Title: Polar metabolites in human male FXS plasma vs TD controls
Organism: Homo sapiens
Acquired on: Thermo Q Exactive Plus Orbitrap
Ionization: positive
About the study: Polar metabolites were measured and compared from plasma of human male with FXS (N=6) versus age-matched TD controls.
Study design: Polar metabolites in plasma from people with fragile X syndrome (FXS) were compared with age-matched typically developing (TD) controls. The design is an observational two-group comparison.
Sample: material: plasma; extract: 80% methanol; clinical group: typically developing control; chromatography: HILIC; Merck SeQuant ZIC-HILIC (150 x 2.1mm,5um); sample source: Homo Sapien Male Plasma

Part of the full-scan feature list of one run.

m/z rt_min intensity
118.086 5.72 6.0e8
119.090 5.72 3.2e7
156.042 5.74 3.8e6
257.147 5.74 2.9e6
273.121 5.74 2.3e6
235.165 5.74 2.3e6
104.053 5.74 1.8e6
140.068 5.74 1.3e6
150.058 5.76 1.4e7
133.032 5.76 5.5e6
118.095 5.76 7.4e5
234.077 5.79 2.4e6
118.083 5.79 1.9e6
188.070 5.81 3.7e7
205.097 5.81 2.3e7
72.081 5.81 1.5e6
156.072 5.81 1.2e6
249.061 5.81 6.6e5
118.066 5.81 6.4e5
88.076 5.83 7.1e6
146.060 5.83 1.8e6
159.091 5.83 1.0e6
132.081 5.83 7.4e5
144.081 5.83 7.4e5
87.092 5.88 1.1e6
130.159 5.93 4.4e6
126.103 5.93 1.1e6
88.076 5.95 8.0e6
74.097 5.95 6.9e6
139.050 5.98 6.0e6
123.055 5.98 3.4e6
129.102 5.98 1.0e6
169.076 5.98 8.2e5
138.055 6.00 4.9e6
119.016 6.00 1.1e6
141.102 6.05 1.1e6
188.128 6.05 6.7e5
88.076 6.07 8.2e6
113.107 6.07 5.0e6
104.118 6.07 1.9e6
104.071 6.07 1.6e6
157.061 6.12 2.3e6
131.118 6.12 2.1e6
122.081 6.14 1.0e7
88.076 6.14 8.8e6
105.102 6.14 7.8e6
104.107 6.14 6.8e6
74.097 6.14 6.8e6
171.113 6.14 3.7e6
127.087 6.14 1.6e6
126.103 6.14 1.5e6
141.102 6.14 1.3e6
115.087 6.14 1.3e6
111.092 6.14 1.2e6
162.112 6.14 1.2e6
72.081 6.17 2.1e6
87.092 6.17 1.3e6
282.119 6.17 1.2e6
120.066 6.17 7.7e5
104.071 6.19 6.0e6
87.092 6.24 1.3e6
74.097 6.26 6.9e6
104.118 6.26 2.2e6
148.097 6.26 1.4e6
111.092 6.26 1.3e6
100.112 6.26 6.4e5
72.081 6.29 8.2e6
113.107 6.29 4.9e6
224.128 6.29 2.2e6
140.118 6.29 2.2e6
126.055 6.29 1.5e6
115.087 6.29 1.4e6
115.123 6.29 1.0e6
104.071 6.31 1.2e7
172.133 6.31 6.5e5
72.081 6.38 2.8e7
124.087 6.38 6.0e6
160.097 6.38 4.2e6
129.102 6.41 1.9e6
84.081 6.41 1.2e6
118.083 6.41 6.5e5
130.086 6.43 4.8e6
194.084 6.43 9.3e5
118.086 6.45 9.8e7
72.081 6.45 4.6e7
123.103 6.45 7.7e5
125.071 6.48 2.5e6
104.118 6.48 2.4e6
72.081 6.50 4.5e7
146.081 6.52 5.5e6
214.091 6.52 8.4e5
118.082 6.52 6.8e5
113.107 6.57 5.5e6
140.118 6.57 2.0e6
131.118 6.57 1.8e6
115.087 6.57 1.0e6
249.108 6.62 1.4e6
113.108 6.67 4.7e6
147.113 6.67 3.8e6
116.084 6.67 7.3e5
90.092 6.69 2.6e6
250.051 6.69 2.1e6
205.118 6.69 1.5e6
116.071 6.71 3.5e8
117.074 6.71 2.0e7
70.066 6.71 2.0e7
121.087 6.71 4.6e6
70.066 6.74 2.3e7
104.118 6.74 1.9e6
157.097 6.74 8.1e5
143.081 6.74 7.4e5
170.098 6.74 6.8e5
123.055 6.76 2.9e6
203.139 6.76 1.5e6
182.081 6.79 1.3e7
165.054 6.79 4.0e6
123.044 6.79 2.1e6
147.044 6.79 1.3e6
109.076 6.79 1.3e6
91.055 6.79 8.2e5
96.069 6.79 8.0e5
189.123 6.79 8.0e5
172.133 6.79 7.3e5
241.154 6.79 7.0e5
170.092 6.81 1.1e8
125.071 6.81 7.1e6
126.103 6.81 5.9e6
136.076 6.81 4.9e6
138.102 6.81 4.5e6
104.118 6.81 2.5e6
95.061 6.81 1.6e6
119.049 6.81 1.2e6
97.076 6.81 9.3e5
234.123 6.81 6.9e5
116.083 6.81 6.3e5
171.090 6.83 1.2e6
111.092 6.88 1.3e6
145.133 6.88 1.1e6
72.081 6.90 2.4e6
127.087 6.90 1.0e6
143.081 6.93 7.3e6
123.055 6.93 3.2e6
74.097 6.98 7.0e6
72.081 6.98 2.3e6
123.040 6.98 8.7e5
88.076 7.00 8.6e6
105.102 7.00 7.5e6
229.154 7.00 7.2e6
104.107 7.00 6.4e6
138.102 7.00 4.1e6
113.107 7.00 3.8e6
140.118 7.00 2.3e6
86.097 7.00 2.3e6
104.118 7.00 2.1e6
111.092 7.00 1.4e6
115.087 7.00 1.4e6
233.124 7.00 1.2e6
115.123 7.00 8.2e5
154.134 7.00 6.5e5
194.117 7.05 1.5e6
88.076 7.07 8.8e6
162.112 7.09 8.7e8
122.081 7.09 9.2e6
163.109 7.09 2.9e6
102.092 7.09 2.5e6
103.039 7.09 1.4e6
123.055 7.12 3.1e6
332.144 7.12 6.3e5
162.119 7.14 5.2e6
146.117 7.17 2.1e7
160.133 7.17 1.8e7
162.121 7.17 2.6e6
162.123 7.17 1.2e6
139.123 7.17 1.2e6
162.125 7.17 1.0e6
173.092 7.17 9.6e5
175.107 7.24 1.1e7
166.053 7.24 1.1e6
112.076 7.24 6.3e5
138.102 7.26 1.9e6
74.097 7.28 6.6e6
104.071 7.28 3.0e6
241.129 7.28 8.4e5
297.005 7.31 7.1e5
235.092 7.35 1.8e7
88.076 7.35 5.2e6
113.107 7.35 3.8e6
144.102 7.35 1.6e6
126.103 7.35 1.1e6
191.102 7.38 8.0e6
123.055 7.38 5.0e6
259.092 7.38 8.3e5
127.087 7.38 8.1e5
252.144 7.38 7.7e5
194.102 7.40 3.6e6
276.144 7.40 1.1e6
168.069 7.40 1.1e6
249.108 7.43 1.5e6
212.095 7.45 3.6e7
239.106 7.47 7.3e5
